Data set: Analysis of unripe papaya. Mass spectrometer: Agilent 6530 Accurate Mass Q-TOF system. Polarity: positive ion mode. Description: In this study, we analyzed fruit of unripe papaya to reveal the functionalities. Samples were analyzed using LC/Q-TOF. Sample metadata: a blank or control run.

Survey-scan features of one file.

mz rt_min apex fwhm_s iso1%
249.996 11.36 3.7e3 36 -
157.966 11.38 2.8e3 39 -
924.013 11.48 6.2e3 22 -
922.010 11.49 1.7e5 22 20
121.051 11.49 3.7e4 22 -
133.067 11.51 3.0e3 3 -
924.013 11.54 5.7e3 22 -
923.012 11.55 3.3e4 22 -
122.053 11.83 2.9e3 22 -
157.966 11.83 2.8e3 32 -
121.051 11.87 3.7e4 22 -
922.010 11.88 1.7e5 22 -
199.999 11.90 2.6e3 57 -
922.010 11.91 1.6e5 22 20
158.967 11.92 1.4e4 3 -
130.966 11.93 2.7e3 101 -
191.954 11.97 3.1e3 69 -
924.014 12.09 5.8e3 22 -
122.053 12.16 2.9e3 22 -
191.954 12.17 2.7e3 23 -
140.956 12.25 3.3e3 50 -
121.051 12.26 3.7e4 22 -
922.010 12.29 1.6e5 22 -
924.014 12.32 5.3e3 22 18
923.012 12.37 3.1e4 22 -
140.956 12.42 3.4e3 15 -
176.930 12.57 5.3e3 154 -
121.051 12.61 3.6e4 22 9
199.998 12.65 2.9e3 7 -
149.044 12.66 8.6e3 56 -
232.980 12.66 7.6e3 215 -
922.010 12.67 1.5e5 22 20
249.996 12.74 4.2e3 90 -
122.053 12.76 2.9e3 22 -
191.955 12.84 2.6e3 35 -
140.955 12.85 3.3e3 13 -
121.051 13.02 3.6e4 22 -
140.953 13.04 3.1e3 1 -
249.995 13.06 3.4e3 37 -
140.956 13.15 3.5e3 12 -
122.053 13.23 2.9e3 22 -
924.014 13.32 5.2e3 22 -
182.981 13.34 2.7e3 13 -
121.051 13.36 3.7e4 22 -
922.010 13.40 1.5e5 22 20
182.978 13.42 2.6e3 1 -
922.010 13.44 1.4e5 22 -
140.955 13.45 3.7e3 56 -
182.980 13.67 2.6e3 3 -
923.012 13.78 2.8e4 23 -
121.051 13.79 3.7e4 22 -
182.981 13.81 2.7e3 18 -
232.980 13.83 3.0e3 29 -
122.053 13.86 3.0e3 22 -
924.014 13.89 5.2e3 22 -
922.010 14.17 1.5e5 22 -
121.051 14.17 4.7e4 22 -
182.980 14.19 2.8e3 14 -
157.966 14.25 2.7e3 70 -
140.954 14.27 3.5e3 43 -
209.138 14.35 2.6e3 6 -
182.980 14.41 2.6e3 21 -
922.010 14.55 1.3e5 22 20
121.051 14.55 3.8e4 22 7
122.054 14.86 2.8e3 22 -
158.001 14.87 5.0e3 174 -
922.010 14.93 1.3e5 22 20
121.051 14.93 3.6e4 22 -
922.010 14.96 1.2e5 22 -
924.014 14.97 4.6e3 23 -
122.053 15.09 2.9e3 22 -
923.012 15.31 2.4e4 22 -
121.051 15.32 3.6e4 22 -
922.010 15.35 1.2e5 22 -
923.012 15.44 2.3e4 22 -
122.053 15.45 2.8e3 22 -
121.051 15.70 3.6e4 22 -
158.001 15.79 4.9e3 228 -
140.954 15.81 3.7e3 185 -
924.014 15.85 4.2e3 22 -
114.091 15.92 3.6e3 29 -
223.153 16.01 5.7e3 6 17
923.012 16.06 2.3e4 22 -
922.010 16.08 1.1e5 22 -
121.051 16.08 3.5e4 22 -
923.012 16.15 2.2e4 22 -
223.153 16.23 2.7e3 4 -
122.053 16.31 2.9e3 22 -
388.253 16.43 2.7e3 6 -
922.010 16.46 1.1e5 22 -
121.051 16.46 3.8e4 22 -
924.014 16.46 4.1e3 22 -
924.014 16.57 3.9e3 22 -
193.143 16.62 3.2e3 36 -
122.054 16.66 3.0e3 21 -
922.010 16.85 1.1e5 22 20
121.051 16.85 4.2e4 22 -
122.054 16.93 2.9e3 22 -
111.117 17.02 3.8e3 5 -
924.014 17.06 3.9e3 22 -
